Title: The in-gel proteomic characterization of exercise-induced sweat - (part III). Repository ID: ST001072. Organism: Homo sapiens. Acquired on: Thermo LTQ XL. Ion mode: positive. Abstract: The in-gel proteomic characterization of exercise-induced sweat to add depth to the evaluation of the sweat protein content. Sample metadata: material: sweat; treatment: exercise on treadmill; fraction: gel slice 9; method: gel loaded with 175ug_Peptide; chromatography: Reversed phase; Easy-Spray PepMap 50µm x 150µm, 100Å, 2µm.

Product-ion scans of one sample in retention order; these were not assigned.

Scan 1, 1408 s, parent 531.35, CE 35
MZ=296.10, i=17;
MZ=385.10, i=17;
MZ=436.94, i=17;
MZ=494.54, i=14;
MZ=495.60, i=18;
MZ=510.98, i=33;
MZ=512.66, i=73;
MZ=513.42, i=100;
MZ=514.21, i=26;
MZ=521.80, i=14

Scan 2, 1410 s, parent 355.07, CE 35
MZ=226.13, i=5;
MZ=260.94, i=3;
MZ=267.01, i=100;
MZ=270.16, i=5;
MZ=284.79, i=11;
MZ=310.99, i=5;
MZ=336.33, i=10;
MZ=337.09, i=33;
MZ=338.06, i=7;
MZ=354.95, i=3

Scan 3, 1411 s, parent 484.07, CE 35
MZ=323.03, i=21;
MZ=377.20, i=12;
MZ=390.04, i=13;
MZ=393.11, i=21;
MZ=424.98, i=14;
MZ=451.95, i=17;
MZ=463.76, i=11;
MZ=465.15, i=26;
MZ=465.98, i=100;
MZ=467.03, i=43

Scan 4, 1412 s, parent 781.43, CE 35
MZ=389.31, i=8;
MZ=635.16, i=8;
MZ=666.96, i=20;
MZ=690.45, i=6;
MZ=717.41, i=100;
MZ=744.99, i=10;
MZ=762.49, i=22;
MZ=763.29, i=35;
MZ=764.11, i=9;
MZ=772.84, i=7

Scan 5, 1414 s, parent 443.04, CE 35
MZ=199.98, i=36;
MZ=232.05, i=7;
MZ=264.96, i=31;
MZ=266.05, i=100;
MZ=323.03, i=16;
MZ=336.05, i=15;
MZ=409.98, i=7;
MZ=424.19, i=17;
MZ=425.05, i=25;
MZ=426.04, i=47

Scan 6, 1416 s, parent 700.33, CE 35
MZ=232.14, i=99;
MZ=330.25, i=8;
MZ=347.19, i=21;
MZ=570.37, i=13;
MZ=571.30, i=41;
MZ=585.89, i=13;
MZ=654.21, i=7;
MZ=664.20, i=20;
MZ=680.81, i=8;
MZ=682.22, i=100

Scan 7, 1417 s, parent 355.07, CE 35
MZ=266.94, i=100;
MZ=270.03, i=4;
MZ=285.08, i=9;
MZ=336.36, i=9;
MZ=337.06, i=33;
MZ=338.05, i=6;
MZ=339.11, i=3

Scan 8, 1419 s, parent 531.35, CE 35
MZ=296.12, i=11;
MZ=331.25, i=10;
MZ=494.99, i=15;
MZ=496.13, i=11;
MZ=498.82, i=10;
MZ=499.93, i=12;
MZ=511.00, i=33;
MZ=512.40, i=21;
MZ=513.19, i=100;
MZ=514.12, i=29

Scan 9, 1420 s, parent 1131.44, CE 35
MZ=708.56, i=7;
MZ=939.38, i=23;
MZ=1003.30, i=13;
MZ=1049.41, i=8;
MZ=1067.55, i=100;
MZ=1112.92, i=9;
MZ=1113.53, i=10

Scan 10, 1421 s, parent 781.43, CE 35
MZ=389.12, i=6;
MZ=536.35, i=7;
MZ=666.87, i=17;
MZ=717.38, i=100;
MZ=744.69, i=10;
MZ=751.17, i=6;
MZ=760.89, i=7;
MZ=762.11, i=8;
MZ=762.86, i=25;
MZ=763.71, i=23

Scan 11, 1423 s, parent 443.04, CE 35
MZ=200.00, i=38;
MZ=232.03, i=8;
MZ=264.92, i=32;
MZ=265.96, i=100;
MZ=323.04, i=16;
MZ=336.07, i=14;
MZ=409.98, i=11;
MZ=424.18, i=10;
MZ=425.04, i=28;
MZ=426.11, i=43

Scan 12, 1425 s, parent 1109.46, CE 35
MZ=635.23, i=7;
MZ=686.28, i=5;
MZ=704.18, i=4;
MZ=750.58, i=3;
MZ=1045.43, i=100;
MZ=1091.46, i=6

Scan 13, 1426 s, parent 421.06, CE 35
MZ=210.02, i=100;
MZ=326.78, i=9;
MZ=377.08, i=8;
MZ=378.02, i=5;
MZ=384.88, i=5;
MZ=389.02, i=5;
MZ=400.97, i=6;
MZ=402.31, i=18;
MZ=403.05, i=60;
MZ=404.10, i=48

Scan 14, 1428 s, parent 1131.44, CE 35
MZ=708.40, i=5;
MZ=939.42, i=27;
MZ=1003.37, i=20;
MZ=1049.51, i=10;
MZ=1066.96, i=12;
MZ=1067.59, i=100;
MZ=1069.03, i=4;
MZ=1087.37, i=3;
MZ=1112.39, i=6;
MZ=1113.37, i=20

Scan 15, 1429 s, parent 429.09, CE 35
MZ=334.91, i=11;
MZ=340.98, i=80;
MZ=358.32, i=11;
MZ=385.01, i=9;
MZ=392.89, i=14;
MZ=396.94, i=7;
MZ=409.00, i=8;
MZ=410.85, i=100;
MZ=411.91, i=8;
MZ=428.86, i=11

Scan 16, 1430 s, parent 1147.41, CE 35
MZ=1019.40, i=33;
MZ=1039.41, i=40;
MZ=1065.32, i=24;
MZ=1083.43, i=64;
MZ=1085.38, i=54;
MZ=1103.06, i=35;
MZ=1103.66, i=54;
MZ=1110.96, i=23;
MZ=1128.62, i=27;
MZ=1129.34, i=100

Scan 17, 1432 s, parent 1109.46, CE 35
MZ=488.29, i=3;
MZ=571.25, i=4;
MZ=635.30, i=8;
MZ=686.36, i=5;
MZ=704.14, i=6;
MZ=750.41, i=4;
MZ=817.10, i=3;
MZ=1045.48, i=100;
MZ=1091.45, i=10

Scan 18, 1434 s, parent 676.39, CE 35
MZ=258.21, i=13;
MZ=270.11, i=12;
MZ=276.20, i=12;
MZ=389.35, i=11;
MZ=502.36, i=14;
MZ=561.89, i=26;
MZ=581.96, i=8;
MZ=639.90, i=12;
MZ=657.21, i=16;
MZ=658.23, i=100

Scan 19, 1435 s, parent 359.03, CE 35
MZ=268.03, i=6;
MZ=270.05, i=6;
MZ=311.26, i=6;
MZ=315.17, i=6;
MZ=323.01, i=9;
MZ=327.08, i=5;
MZ=340.31, i=21;
MZ=341.06, i=100;
MZ=342.15, i=25;
MZ=358.81, i=8

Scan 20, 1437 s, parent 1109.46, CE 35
MZ=635.39, i=5;
MZ=686.32, i=5;
MZ=704.16, i=5;
MZ=1045.52, i=100;
MZ=1091.42, i=6

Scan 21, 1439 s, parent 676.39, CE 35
MZ=258.23, i=20;
MZ=276.17, i=19;
MZ=389.32, i=20;
MZ=502.34, i=22;
MZ=512.21, i=21;
MZ=561.90, i=38;
MZ=639.96, i=44;
MZ=656.98, i=18;
MZ=657.83, i=100;
MZ=658.66, i=60

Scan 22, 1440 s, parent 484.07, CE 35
MZ=323.06, i=16;
MZ=370.00, i=13;
MZ=377.07, i=14;
MZ=390.05, i=18;
MZ=393.17, i=15;
MZ=448.18, i=12;
MZ=451.93, i=27;
MZ=465.37, i=40;
MZ=466.05, i=100;
MZ=467.04, i=44

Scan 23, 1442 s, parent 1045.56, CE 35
MZ=521.19, i=8;
MZ=758.38, i=15;
MZ=930.89, i=10;
MZ=997.44, i=10;
MZ=1001.56, i=34;
MZ=1009.76, i=11;
MZ=1015.58, i=34;
MZ=1026.93, i=29;
MZ=1027.62, i=100;
MZ=1028.60, i=45

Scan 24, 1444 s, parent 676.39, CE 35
MZ=269.98, i=19;
MZ=389.34, i=15;
MZ=502.48, i=15;
MZ=561.87, i=37;
MZ=640.00, i=27;
MZ=643.99, i=18;
MZ=655.82, i=18;
MZ=657.95, i=100;
MZ=658.61, i=42;
MZ=659.27, i=15

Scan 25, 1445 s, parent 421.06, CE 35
MZ=209.96, i=100;
MZ=307.13, i=4;
MZ=327.04, i=9;
MZ=375.38, i=5;
MZ=376.66, i=11;
MZ=384.90, i=7;
MZ=402.43, i=27;
MZ=403.06, i=60;
MZ=404.02, i=39;
MZ=421.03, i=4

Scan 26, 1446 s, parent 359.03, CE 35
MZ=264.87, i=5;
MZ=267.77, i=4;
MZ=268.98, i=6;
MZ=270.08, i=4;
MZ=315.07, i=5;
MZ=317.96, i=7;
MZ=323.08, i=6;
MZ=340.93, i=100;
MZ=342.09, i=18;
MZ=358.93, i=5

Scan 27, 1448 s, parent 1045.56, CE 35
MZ=521.42, i=9;
MZ=758.61, i=16;
MZ=930.70, i=13;
MZ=997.56, i=10;
MZ=1001.60, i=38;
MZ=1008.98, i=11;
MZ=1015.65, i=43;
MZ=1026.94, i=34;
MZ=1027.63, i=100;
MZ=1028.52, i=31

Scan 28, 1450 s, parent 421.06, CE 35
MZ=209.97, i=100;
MZ=326.83, i=6;
MZ=376.87, i=14;
MZ=379.99, i=7;
MZ=385.10, i=5;
MZ=400.39, i=6;
MZ=402.18, i=12;
MZ=402.98, i=60;
MZ=404.00, i=51;
MZ=420.80, i=5

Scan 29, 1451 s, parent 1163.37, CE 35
MZ=1017.37, i=13;
MZ=1048.71, i=12;
MZ=1101.49, i=17;
MZ=1118.51, i=11;
MZ=1119.43, i=15;
MZ=1126.39, i=10;
MZ=1127.32, i=22;
MZ=1133.41, i=10;
MZ=1144.35, i=33;
MZ=1145.36, i=100

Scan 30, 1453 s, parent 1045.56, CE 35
MZ=758.44, i=19;
MZ=845.38, i=9;
MZ=983.60, i=9;
MZ=1001.45, i=24;
MZ=1009.41, i=19;
MZ=1010.65, i=10;
MZ=1015.56, i=40;
MZ=1026.74, i=27;
MZ=1027.54, i=100;
MZ=1028.66, i=55

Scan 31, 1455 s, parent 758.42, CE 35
MZ=643.94, i=77;
MZ=711.68, i=20;
MZ=714.47, i=20;
MZ=721.86, i=38;
MZ=722.58, i=23;
MZ=725.57, i=21;
MZ=737.89, i=18;
MZ=739.75, i=100;
MZ=740.49, i=95;
MZ=741.48, i=52

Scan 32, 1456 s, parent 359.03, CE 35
MZ=268.10, i=4;
MZ=269.09, i=6;
MZ=270.09, i=6;
MZ=314.91, i=6;
MZ=322.94, i=7;
MZ=326.93, i=5;
MZ=338.85, i=5;
MZ=340.85, i=100;
MZ=342.04, i=12;
MZ=358.73, i=5

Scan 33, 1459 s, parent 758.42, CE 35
MZ=643.85, i=43;
MZ=644.96, i=17;
MZ=698.32, i=22;
MZ=714.10, i=31;
MZ=721.75, i=32;
MZ=728.20, i=23;
MZ=737.84, i=17;
MZ=739.68, i=100;
MZ=740.47, i=76;
MZ=741.37, i=51

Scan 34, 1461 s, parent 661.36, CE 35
MZ=524.98, i=25;
MZ=547.01, i=37;
MZ=616.68, i=21;
MZ=617.52, i=15;
MZ=625.02, i=45;
MZ=628.93, i=15;
MZ=640.96, i=27;
MZ=642.71, i=100;
MZ=643.52, i=88;
MZ=644.48, i=24

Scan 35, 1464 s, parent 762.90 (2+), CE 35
MZ=627.00, i=17;
MZ=648.13, i=18;
MZ=649.01, i=33;
MZ=724.85, i=10;
MZ=726.04, i=16;
MZ=726.86, i=21;
MZ=740.44, i=25;
MZ=742.45, i=15;
MZ=743.90, i=38;
MZ=744.95, i=100

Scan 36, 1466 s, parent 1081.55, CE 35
MZ=593.25, i=32;
MZ=665.39, i=100;
MZ=772.43, i=38;
MZ=789.42, i=60;
MZ=807.29, i=51;
MZ=867.37, i=53;
MZ=1037.54, i=71;
MZ=1062.89, i=36;
MZ=1063.63, i=62;
MZ=1064.63, i=57

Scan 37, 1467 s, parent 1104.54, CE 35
MZ=559.32, i=13;
MZ=687.40, i=17;
MZ=931.37, i=17;
MZ=958.56, i=9;
MZ=975.46, i=100;
MZ=976.51, i=42;
MZ=1059.51, i=23;
MZ=1060.62, i=12;
MZ=1085.60, i=22;
MZ=1086.57, i=18

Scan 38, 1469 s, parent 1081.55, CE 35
MZ=593.25, i=28;
MZ=665.43, i=100;
MZ=772.32, i=43;
MZ=789.50, i=42;
MZ=790.50, i=32;
MZ=807.48, i=44;
MZ=867.39, i=47;
MZ=1037.55, i=47;
MZ=1063.67, i=51;
MZ=1064.58, i=57

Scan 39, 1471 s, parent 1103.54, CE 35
MZ=559.38, i=15;
MZ=687.52, i=14;
MZ=801.38, i=4;
MZ=931.65, i=10;
MZ=957.45, i=7;
MZ=958.42, i=5;
MZ=975.46, i=100;
MZ=1041.49, i=5;
MZ=1059.67, i=19;
MZ=1085.58, i=20

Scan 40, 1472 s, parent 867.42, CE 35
MZ=480.13, i=10;
MZ=576.22, i=17;
MZ=593.39, i=26;
MZ=665.35, i=100;
MZ=704.42, i=18;
MZ=752.84, i=11;
MZ=830.98, i=14;
MZ=848.76, i=34;
MZ=849.63, i=23;
MZ=850.49, i=16

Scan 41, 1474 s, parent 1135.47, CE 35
MZ=989.05, i=13;
MZ=1046.30, i=22;
MZ=1072.56, i=49;
MZ=1073.59, i=95;
MZ=1090.46, i=62;
MZ=1091.45, i=85;
MZ=1099.48, i=14;
MZ=1105.64, i=12;
MZ=1116.36, i=43;
MZ=1117.42, i=100

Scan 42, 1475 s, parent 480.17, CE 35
MZ=278.11, i=65;
MZ=348.24, i=14;
MZ=366.03, i=19;
MZ=385.92, i=16;
MZ=443.99, i=12;
MZ=448.01, i=82;
MZ=452.04, i=18;
MZ=461.42, i=28;
MZ=462.09, i=100;
MZ=463.05, i=20

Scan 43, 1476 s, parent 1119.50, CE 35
MZ=947.37, i=18;
MZ=991.43, i=32;
MZ=1027.52, i=17;
MZ=1045.52, i=15;
MZ=1057.55, i=38;
MZ=1075.42, i=100;
MZ=1089.59, i=19;
MZ=1099.41, i=11;
MZ=1100.65, i=11;
MZ=1101.46, i=79

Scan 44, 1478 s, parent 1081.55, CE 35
MZ=665.39, i=100;
MZ=676.32, i=34;
MZ=772.41, i=34;
MZ=789.36, i=48;
MZ=790.35, i=31;
MZ=807.46, i=55;
MZ=867.50, i=41;
MZ=1037.61, i=52;
MZ=1063.65, i=49;
MZ=1064.65, i=54

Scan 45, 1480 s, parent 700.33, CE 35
MZ=232.10, i=100;
MZ=347.33, i=19;
MZ=380.20, i=10;
MZ=570.49, i=9;
MZ=571.37, i=16;
MZ=585.88, i=14;
MZ=664.07, i=15;
MZ=667.88, i=13;
MZ=681.15, i=8;
MZ=682.26, i=89

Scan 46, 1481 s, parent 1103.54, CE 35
MZ=559.33, i=16;
MZ=687.44, i=12;
MZ=931.50, i=9;
MZ=957.57, i=7;
MZ=958.55, i=5;
MZ=975.48, i=100;
MZ=1041.60, i=7;
MZ=1059.12, i=6;
MZ=1059.74, i=19;
MZ=1085.60, i=24

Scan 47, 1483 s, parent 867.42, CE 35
MZ=480.22, i=16;
MZ=576.36, i=16;
MZ=593.45, i=31;
MZ=665.38, i=100;
MZ=704.52, i=20;
MZ=752.84, i=29;
MZ=830.97, i=13;
MZ=848.73, i=44;
MZ=849.63, i=22;
MZ=850.56, i=12

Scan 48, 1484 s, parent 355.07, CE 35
MZ=266.94, i=100;
MZ=284.90, i=14;
MZ=309.93, i=3;
MZ=310.94, i=4;
MZ=318.95, i=4;
MZ=336.37, i=14;
MZ=337.02, i=28;
MZ=338.14, i=6;
MZ=339.03, i=4

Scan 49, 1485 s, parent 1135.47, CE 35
MZ=1046.30, i=16;
MZ=1055.42, i=14;
MZ=1070.46, i=15;
MZ=1072.36, i=42;
MZ=1073.48, i=100;
MZ=1090.36, i=67;
MZ=1091.43, i=96;
MZ=1105.47, i=17;
MZ=1116.34, i=44;
MZ=1117.48, i=100

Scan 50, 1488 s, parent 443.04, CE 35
MZ=200.01, i=31;
MZ=232.05, i=10;
MZ=265.00, i=31;
MZ=266.03, i=100;
MZ=323.06, i=15;
MZ=336.08, i=11;
MZ=409.87, i=7;
MZ=424.28, i=18;
MZ=425.10, i=33;
MZ=426.05, i=43

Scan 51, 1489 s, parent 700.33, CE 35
MZ=232.23, i=100;
MZ=330.08, i=7;
MZ=347.32, i=19;
MZ=380.24, i=8;
MZ=571.32, i=12;
MZ=585.92, i=16;
MZ=664.04, i=16;
MZ=667.91, i=7;
MZ=679.94, i=9;
MZ=682.15, i=94

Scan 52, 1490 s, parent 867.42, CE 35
MZ=480.10, i=13;
MZ=576.34, i=13;
MZ=593.39, i=24;
MZ=665.40, i=100;
MZ=704.28, i=14;
MZ=752.73, i=30;
MZ=830.65, i=12;
MZ=848.67, i=45;
MZ=849.54, i=26;
MZ=850.42, i=14

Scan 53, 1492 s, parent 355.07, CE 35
MZ=267.00, i=100;
MZ=284.95, i=11;
MZ=311.03, i=3;
MZ=327.18, i=4;
MZ=336.15, i=5;
MZ=336.91, i=33;
MZ=337.97, i=5;
MZ=339.08, i=4

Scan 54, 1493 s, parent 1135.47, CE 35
MZ=989.11, i=11;
MZ=1043.34, i=11;
MZ=1046.07, i=10;
MZ=1072.35, i=59;
MZ=1073.43, i=73;
MZ=1090.31, i=63;
MZ=1091.49, i=81;
MZ=1099.41, i=10;
MZ=1116.44, i=34;
MZ=1117.47, i=100

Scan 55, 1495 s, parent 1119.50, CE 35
MZ=870.29, i=18;
MZ=991.44, i=31;
MZ=1004.61, i=18;
MZ=1027.34, i=16;
MZ=1045.65, i=17;
MZ=1057.53, i=35;
MZ=1075.53, i=100;
MZ=1083.00, i=17;
MZ=1089.44, i=29;
MZ=1101.53, i=84

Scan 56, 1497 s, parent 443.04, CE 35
MZ=200.06, i=35;
MZ=232.05, i=10;
MZ=265.05, i=33;
MZ=266.08, i=100;
MZ=323.08, i=12;
MZ=336.06, i=15;
MZ=409.95, i=22;
MZ=424.19, i=23;
MZ=425.07, i=53;
MZ=426.05, i=57

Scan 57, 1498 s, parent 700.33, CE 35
MZ=215.16, i=11;
MZ=232.16, i=100;
MZ=347.22, i=20;
MZ=380.13, i=6;
MZ=571.24, i=10;
MZ=585.88, i=15;
MZ=654.07, i=7;
MZ=664.35, i=10;
MZ=667.95, i=9;
MZ=682.17, i=79

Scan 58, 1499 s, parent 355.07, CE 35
MZ=267.01, i=100;
MZ=284.87, i=12;
MZ=310.17, i=3;
MZ=310.97, i=4;
MZ=336.35, i=8;
MZ=337.01, i=22;
MZ=337.95, i=7;
MZ=354.90, i=4

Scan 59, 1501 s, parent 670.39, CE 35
MZ=542.38, i=100;
MZ=555.94, i=8;
MZ=623.67, i=5;
MZ=631.89, i=4;
MZ=634.14, i=8;
MZ=637.93, i=6;
MZ=649.88, i=5;
MZ=651.04, i=5;
MZ=651.72, i=20;
MZ=652.45, i=23

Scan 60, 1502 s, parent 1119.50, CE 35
MZ=947.43, i=20;
MZ=991.61, i=21;
MZ=1027.47, i=15;
MZ=1045.37, i=14;
MZ=1057.51, i=45;
MZ=1075.58, i=100;
MZ=1083.91, i=12;
MZ=1089.86, i=17;
MZ=1100.83, i=28;
MZ=1101.51, i=58

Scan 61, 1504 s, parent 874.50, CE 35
MZ=461.32, i=29;
MZ=575.32, i=38;
MZ=674.46, i=25;
MZ=759.83, i=45;
MZ=760.85, i=24;
MZ=837.95, i=38;
MZ=855.35, i=30;
MZ=855.97, i=58;
MZ=856.58, i=100;
MZ=857.62, i=28

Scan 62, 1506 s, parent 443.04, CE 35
MZ=199.98, i=35;
MZ=232.02, i=10;
MZ=264.96, i=31;
MZ=265.97, i=100;
MZ=323.01, i=16;
MZ=336.07, i=11;
MZ=409.91, i=19;
MZ=424.24, i=24;
MZ=425.04, i=40;
MZ=426.01, i=47

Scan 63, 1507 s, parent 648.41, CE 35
MZ=275.16, i=27;
MZ=374.16, i=27;
MZ=389.27, i=19;
MZ=422.36, i=84;
MZ=474.40, i=23;
MZ=533.83, i=51;
MZ=612.00, i=30;
MZ=627.93, i=35;
MZ=629.81, i=100;
MZ=630.69, i=53

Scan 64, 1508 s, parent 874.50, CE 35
MZ=348.13, i=29;
MZ=575.52, i=27;
MZ=674.17, i=26;
MZ=759.86, i=40;
MZ=827.86, i=34;
MZ=838.01, i=22;
MZ=843.99, i=27;
MZ=854.01, i=19;
MZ=855.71, i=79;
MZ=856.46, i=100

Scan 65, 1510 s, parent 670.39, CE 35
MZ=533.89, i=6;
MZ=542.41, i=100;
MZ=556.03, i=15;
MZ=633.92, i=8;
MZ=634.81, i=5;
MZ=637.95, i=8;
MZ=649.91, i=7;
MZ=651.06, i=6;
MZ=651.97, i=47;
MZ=653.09, i=10

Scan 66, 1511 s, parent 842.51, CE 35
MZ=272.18, i=16;
MZ=436.07, i=46;
MZ=454.20, i=23;
MZ=535.19, i=32;
MZ=553.38, i=29;
MZ=798.54, i=85;
MZ=812.46, i=24;
MZ=824.03, i=39;
MZ=824.68, i=100;
MZ=825.56, i=16

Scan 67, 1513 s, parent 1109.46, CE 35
MZ=571.14, i=5;
MZ=635.15, i=10;
MZ=994.77, i=7;
MZ=1045.52, i=100;
MZ=1055.58, i=4;
MZ=1063.24, i=4;
MZ=1064.67, i=6;
MZ=1079.08, i=4;
MZ=1090.49, i=7;
MZ=1091.33, i=14

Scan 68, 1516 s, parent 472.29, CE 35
MZ=158.12, i=12;
MZ=175.10, i=19;
MZ=212.13, i=18;
MZ=254.43, i=17;
MZ=255.13, i=100;
MZ=272.08, i=46;
MZ=436.16, i=9;
MZ=442.34, i=20;
MZ=454.15, i=39;
MZ=455.23, i=14

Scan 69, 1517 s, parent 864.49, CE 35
MZ=664.47, i=5;
MZ=708.43, i=65;
MZ=802.46, i=9;
MZ=803.85, i=11;
MZ=804.56, i=38;
MZ=820.52, i=29;
MZ=828.32, i=7;
MZ=834.43, i=5;
MZ=846.55, i=100;
MZ=847.59, i=7

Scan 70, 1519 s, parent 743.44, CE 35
MZ=255.13, i=18;
MZ=272.30, i=10;
MZ=320.13, i=16;
MZ=337.23, i=11;
MZ=436.11, i=14;
MZ=699.48, i=50;
MZ=713.42, i=12;
MZ=724.72, i=25;
MZ=725.55, i=100;
MZ=726.52, i=13

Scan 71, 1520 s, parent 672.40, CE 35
MZ=255.16, i=40;
MZ=270.06, i=10;
MZ=272.19, i=11;
MZ=542.62, i=8;
MZ=543.38, i=17;
MZ=628.42, i=100;
MZ=637.33, i=9;
MZ=653.92, i=21;
MZ=654.60, i=32;
MZ=655.48, i=17

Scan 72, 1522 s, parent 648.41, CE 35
MZ=275.13, i=30;
MZ=422.24, i=80;
MZ=533.98, i=24;
MZ=611.75, i=26;
MZ=617.04, i=23;
MZ=625.91, i=20;
MZ=629.23, i=20;
MZ=630.08, i=100;
MZ=631.19, i=26;
MZ=638.72, i=22

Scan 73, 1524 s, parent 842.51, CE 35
MZ=255.15, i=16;
MZ=436.18, i=53;
MZ=454.26, i=20;
MZ=535.30, i=29;
MZ=553.30, i=28;
MZ=571.34, i=16;
MZ=798.57, i=81;
MZ=812.54, i=26;
MZ=824.60, i=100;
MZ=825.58, i=18

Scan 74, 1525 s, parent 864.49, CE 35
MZ=664.52, i=6;
MZ=708.49, i=75;
MZ=802.49, i=8;
MZ=804.46, i=56;
MZ=820.51, i=34;
MZ=828.43, i=7;
MZ=834.55, i=5;
MZ=845.95, i=14;
MZ=846.60, i=100;
MZ=847.55, i=7

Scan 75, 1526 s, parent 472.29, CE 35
MZ=140.03, i=7;
MZ=158.15, i=8;
MZ=175.05, i=20;
MZ=212.00, i=16;
MZ=254.30, i=12;
MZ=255.19, i=100;
MZ=272.16, i=45;
MZ=442.29, i=21;
MZ=454.23, i=27;
MZ=455.17, i=10

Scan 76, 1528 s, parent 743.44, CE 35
MZ=255.11, i=18;
MZ=272.17, i=11;
MZ=320.11, i=14;
MZ=337.09, i=10;
MZ=436.08, i=17;
MZ=454.25, i=8;
MZ=698.91, i=8;
MZ=699.63, i=35;
MZ=725.39, i=100;
MZ=726.52, i=12

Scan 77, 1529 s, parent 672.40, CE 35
MZ=254.63, i=12;
MZ=255.28, i=31;
MZ=270.16, i=9;
MZ=272.09, i=12;
MZ=543.38, i=21;
MZ=627.89, i=14;
MZ=628.49, i=100;
MZ=642.37, i=14;
MZ=654.31, i=67;
MZ=655.46, i=21

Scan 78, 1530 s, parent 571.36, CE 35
MZ=255.10, i=42;
MZ=272.17, i=15;
MZ=439.57, i=10;
MZ=535.08, i=15;
MZ=541.31, i=16;
MZ=552.28, i=10;
MZ=553.36, i=100;
MZ=554.48, i=14;
MZ=561.67, i=40;
MZ=562.46, i=18

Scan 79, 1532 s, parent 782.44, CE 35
MZ=324.14, i=23;
MZ=395.15, i=34;
MZ=466.28, i=39;
MZ=494.22, i=67;
MZ=537.32, i=21;
MZ=565.31, i=65;
MZ=608.35, i=21;
MZ=636.34, i=86;
MZ=654.40, i=100;
MZ=764.52, i=98

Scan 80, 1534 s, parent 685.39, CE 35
MZ=289.29, i=27;
MZ=298.16, i=62;
MZ=369.20, i=35;
MZ=397.22, i=36;
MZ=440.37, i=69;
MZ=459.30, i=69;
MZ=468.27, i=48;
MZ=511.37, i=31;
MZ=539.27, i=100;
MZ=667.37, i=45

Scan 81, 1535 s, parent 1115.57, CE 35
MZ=494.28, i=7;
MZ=565.40, i=9;
MZ=636.37, i=9;
MZ=707.40, i=10;
MZ=710.35, i=6;
MZ=782.46, i=26;
MZ=827.51, i=7;
MZ=853.48, i=100;
MZ=898.47, i=6;
MZ=969.51, i=6

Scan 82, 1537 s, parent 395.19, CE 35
MZ=195.05, i=100;
MZ=201.11, i=10;
MZ=278.09, i=7;
MZ=297.70, i=17;
MZ=298.33, i=30;
MZ=306.14, i=8;
MZ=324.16, i=27;
MZ=326.20, i=7;
MZ=367.20, i=92;
MZ=377.10, i=14

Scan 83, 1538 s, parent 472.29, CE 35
MZ=140.10, i=7;
MZ=158.04, i=10;
MZ=175.10, i=21;
MZ=212.16, i=15;
MZ=254.26, i=13;
MZ=255.10, i=100;
MZ=272.25, i=41;
MZ=442.33, i=19;
MZ=454.26, i=33;
MZ=455.31, i=10

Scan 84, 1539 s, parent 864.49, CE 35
MZ=690.44, i=6;
MZ=708.45, i=68;
MZ=802.50, i=9;
MZ=804.47, i=51;
MZ=820.47, i=32;
MZ=828.41, i=7;
MZ=834.52, i=5;
MZ=845.84, i=13;
MZ=846.54, i=100;
MZ=847.59, i=5

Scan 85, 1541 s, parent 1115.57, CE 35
MZ=494.27, i=9;
MZ=565.26, i=11;
MZ=636.38, i=12;
MZ=707.32, i=12;
MZ=782.52, i=31;
MZ=827.41, i=8;
MZ=852.80, i=12;
MZ=853.50, i=100;
MZ=898.39, i=7;
MZ=969.57, i=8

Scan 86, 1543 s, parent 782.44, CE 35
MZ=324.18, i=20;
MZ=395.20, i=30;
MZ=466.28, i=34;
MZ=494.21, i=63;
MZ=537.37, i=19;
MZ=565.34, i=58;
MZ=608.41, i=20;
MZ=636.31, i=75;
MZ=654.40, i=88;
MZ=764.36, i=100

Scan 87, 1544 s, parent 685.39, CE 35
MZ=289.13, i=26;
MZ=298.12, i=59;
MZ=369.26, i=34;
MZ=397.20, i=37;
MZ=440.22, i=63;
MZ=459.29, i=73;
MZ=468.22, i=43;
MZ=511.31, i=29;
MZ=539.26, i=100;
MZ=667.42, i=43

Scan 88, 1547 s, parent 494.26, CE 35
MZ=324.18, i=28;
MZ=377.14, i=3;
MZ=379.07, i=5;
MZ=395.24, i=42;
MZ=396.30, i=3;
MZ=397.24, i=7;
MZ=457.90, i=3;
MZ=466.22, i=100;
MZ=476.19, i=17

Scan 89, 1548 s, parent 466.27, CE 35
MZ=195.16, i=17;
MZ=298.14, i=18;
MZ=324.11, i=23;
MZ=367.13, i=15;
MZ=369.18, i=17;
MZ=395.15, i=100;
MZ=438.22, i=17;
MZ=448.20, i=19;
MZ=449.08, i=6;
MZ=456.77, i=7

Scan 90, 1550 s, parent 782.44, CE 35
MZ=324.12, i=23;
MZ=395.17, i=34;
MZ=466.28, i=38;
MZ=494.26, i=66;
MZ=537.44, i=23;
MZ=565.35, i=62;
MZ=608.37, i=21;
MZ=636.35, i=84;
MZ=654.53, i=83;
MZ=764.48, i=100

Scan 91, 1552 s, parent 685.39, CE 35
MZ=289.20, i=27;
MZ=298.03, i=60;
MZ=369.16, i=39;
MZ=397.27, i=40;
MZ=440.22, i=66;
MZ=459.33, i=75;
MZ=468.21, i=54;
MZ=511.25, i=26;
MZ=539.25, i=100;
MZ=667.23, i=62

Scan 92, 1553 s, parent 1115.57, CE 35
MZ=494.21, i=9;
MZ=565.35, i=13;
MZ=636.37, i=11;
MZ=707.43, i=12;
MZ=710.30, i=8;
MZ=782.46, i=29;
MZ=827.32, i=9;
MZ=852.89, i=22;
MZ=853.52, i=100;
MZ=1097.41, i=7

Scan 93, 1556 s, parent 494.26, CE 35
MZ=324.24, i=28;
MZ=377.13, i=3;
MZ=379.20, i=5;
MZ=395.16, i=41;
MZ=396.24, i=4;
MZ=397.19, i=6;
MZ=466.26, i=100;
MZ=475.59, i=9;
MZ=476.37, i=13;
MZ=485.20, i=5

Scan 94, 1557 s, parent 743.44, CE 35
MZ=255.25, i=14;
MZ=272.18, i=12;
MZ=320.19, i=20;
MZ=336.99, i=12;
MZ=436.19, i=12;
MZ=628.79, i=10;
MZ=699.48, i=43;
MZ=724.80, i=33;
MZ=725.49, i=100;
MZ=726.39, i=12

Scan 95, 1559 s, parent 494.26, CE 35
MZ=324.21, i=27;
MZ=379.19, i=6;
MZ=395.16, i=46;
MZ=396.23, i=3;
MZ=397.13, i=5;
MZ=466.23, i=100;
MZ=475.36, i=3;
MZ=476.18, i=17;
MZ=485.03, i=3

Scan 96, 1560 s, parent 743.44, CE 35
MZ=255.23, i=15;
MZ=272.24, i=13;
MZ=320.12, i=13;
MZ=436.15, i=12;
MZ=454.16, i=10;
MZ=699.43, i=34;
MZ=713.44, i=11;
MZ=724.65, i=26;
MZ=725.50, i=100;
MZ=726.43, i=12

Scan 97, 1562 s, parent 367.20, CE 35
MZ=270.13, i=3;
MZ=306.18, i=5;
MZ=324.13, i=100;
MZ=348.91, i=11

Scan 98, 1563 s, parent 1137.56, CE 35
MZ=676.40, i=4;
MZ=679.32, i=3;
MZ=707.44, i=4;
MZ=747.47, i=50;
MZ=857.42, i=6;
MZ=875.51, i=100;
MZ=1009.49, i=37;
MZ=1101.44, i=3;
MZ=1118.87, i=5;
MZ=1119.64, i=16

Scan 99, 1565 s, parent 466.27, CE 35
MZ=195.12, i=16;
MZ=298.08, i=17;
MZ=324.20, i=22;
MZ=367.19, i=16;
MZ=369.20, i=16;
MZ=377.07, i=7;
MZ=395.19, i=100;
MZ=438.19, i=16;
MZ=448.04, i=32;
MZ=449.08, i=11

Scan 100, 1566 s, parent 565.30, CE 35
MZ=195.13, i=9;
MZ=324.13, i=33;
MZ=395.23, i=47;
MZ=466.17, i=30;
MZ=468.27, i=13;
MZ=494.30, i=28;
MZ=537.39, i=100;
MZ=546.35, i=22;
MZ=547.26, i=74;
MZ=548.19, i=11

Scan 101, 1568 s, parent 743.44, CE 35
MZ=255.14, i=21;
MZ=272.15, i=16;
MZ=320.14, i=19;
MZ=436.12, i=13;
MZ=454.26, i=12;
MZ=699.42, i=52;
MZ=706.99, i=10;
MZ=724.62, i=23;
MZ=725.48, i=100;
MZ=726.49, i=17

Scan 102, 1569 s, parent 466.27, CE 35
MZ=195.15, i=15;
MZ=298.16, i=14;
MZ=324.18, i=25;
MZ=367.20, i=16;
MZ=369.12, i=13;
MZ=395.18, i=100;
MZ=438.38, i=12;
MZ=448.09, i=33;
MZ=449.07, i=7;
MZ=457.02, i=7

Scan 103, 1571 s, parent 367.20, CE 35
MZ=306.23, i=5;
MZ=324.10, i=100;
MZ=348.93, i=16;
MZ=349.99, i=4

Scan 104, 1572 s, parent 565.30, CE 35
MZ=195.25, i=8;
MZ=324.20, i=24;
MZ=395.26, i=41;
MZ=466.31, i=26;
MZ=476.27, i=9;
MZ=494.39, i=22;
MZ=528.98, i=9;
MZ=537.28, i=90;
MZ=547.20, i=100;
MZ=555.70, i=11

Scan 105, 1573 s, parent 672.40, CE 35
MZ=255.18, i=39;
MZ=272.26, i=11;
MZ=543.43, i=17;
MZ=558.03, i=12;
MZ=623.12, i=10;
MZ=628.42, i=100;
MZ=637.22, i=12;
MZ=653.74, i=43;
MZ=654.59, i=70;
MZ=655.66, i=10

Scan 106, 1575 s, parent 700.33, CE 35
MZ=232.15, i=68;
MZ=347.28, i=15;
MZ=585.95, i=14;
MZ=657.10, i=12;
MZ=663.98, i=13;
MZ=679.94, i=10;
MZ=681.15, i=13;
MZ=682.10, i=100;
MZ=683.26, i=11;
MZ=690.46, i=12

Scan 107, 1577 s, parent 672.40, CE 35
MZ=255.22, i=34;
MZ=272.17, i=11;
MZ=543.29, i=18;
MZ=558.01, i=17;
MZ=628.39, i=100;
MZ=635.75, i=16;
MZ=637.52, i=10;
MZ=653.84, i=42;
MZ=654.54, i=59;
MZ=655.49, i=16

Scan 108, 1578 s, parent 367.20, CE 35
MZ=306.12, i=5;
MZ=324.16, i=100;
MZ=349.00, i=16

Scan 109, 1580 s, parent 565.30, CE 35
MZ=324.16, i=31;
MZ=395.20, i=47;
MZ=466.28, i=33;
MZ=494.49, i=23;
MZ=529.01, i=16;
MZ=537.38, i=100;
MZ=546.37, i=26;
MZ=547.16, i=71;
MZ=547.97, i=17;
MZ=555.70, i=20

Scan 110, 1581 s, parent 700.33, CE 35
MZ=232.16, i=97;
MZ=347.26, i=20;
MZ=585.94, i=23;
MZ=653.67, i=16;
MZ=654.66, i=15;
MZ=664.08, i=19;
MZ=679.93, i=18;
MZ=681.66, i=100;
MZ=682.47, i=73;
MZ=683.30, i=22

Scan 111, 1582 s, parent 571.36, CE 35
MZ=255.03, i=54;
MZ=272.09, i=15;
MZ=456.91, i=20;
MZ=535.02, i=18;
MZ=536.09, i=12;
MZ=541.50, i=16;
MZ=552.90, i=100;
MZ=553.63, i=95;
MZ=554.47, i=25;
MZ=561.91, i=58

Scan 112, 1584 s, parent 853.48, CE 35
MZ=494.25, i=19;
MZ=565.38, i=53;
MZ=636.39, i=61;
MZ=685.39, i=24;
MZ=707.37, i=100;
MZ=738.63, i=26;
MZ=792.39, i=45;
MZ=816.72, i=22;
MZ=834.75, i=67;
MZ=835.58, i=56

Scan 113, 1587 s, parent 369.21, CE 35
MZ=227.07, i=35;
MZ=253.22, i=8;
MZ=271.01, i=11;
MZ=280.11, i=7;
MZ=281.14, i=6;
MZ=298.04, i=100;
MZ=325.11, i=22;
MZ=350.34, i=17;
MZ=351.16, i=47;
MZ=352.14, i=10

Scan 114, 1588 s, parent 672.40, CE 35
MZ=255.05, i=45;
MZ=557.94, i=21;
MZ=627.87, i=21;
MZ=628.49, i=100;
MZ=635.76, i=21;
MZ=653.31, i=17;
MZ=653.96, i=84;
MZ=654.68, i=49;
MZ=655.46, i=19;
MZ=662.83, i=19

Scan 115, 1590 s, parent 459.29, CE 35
MZ=218.11, i=29;
MZ=242.06, i=43;
MZ=285.21, i=20;
MZ=289.12, i=53;
MZ=313.06, i=41;
MZ=365.04, i=20;
MZ=423.12, i=26;
MZ=427.86, i=22;
MZ=440.94, i=100;
MZ=442.07, i=31

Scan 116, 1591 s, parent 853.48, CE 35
MZ=395.17, i=23;
MZ=466.35, i=18;
MZ=565.30, i=41;
MZ=636.51, i=55;
MZ=679.51, i=17;
MZ=685.34, i=27;
MZ=707.40, i=87;
MZ=792.40, i=48;
MZ=834.45, i=34;
MZ=835.37, i=100

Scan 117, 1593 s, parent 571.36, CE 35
MZ=255.20, i=26;
MZ=272.20, i=16;
MZ=477.01, i=10;
MZ=534.83, i=14;
MZ=535.74, i=10;
MZ=541.39, i=13;
MZ=552.34, i=24;
MZ=553.21, i=100;
MZ=554.21, i=28;
MZ=561.98, i=31

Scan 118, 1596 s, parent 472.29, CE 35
MZ=140.13, i=8;
MZ=175.11, i=20;
MZ=212.12, i=10;
MZ=255.16, i=100;
MZ=272.23, i=38;
MZ=426.08, i=7;
MZ=436.07, i=8;
MZ=442.36, i=21;
MZ=454.07, i=59;
MZ=455.02, i=20
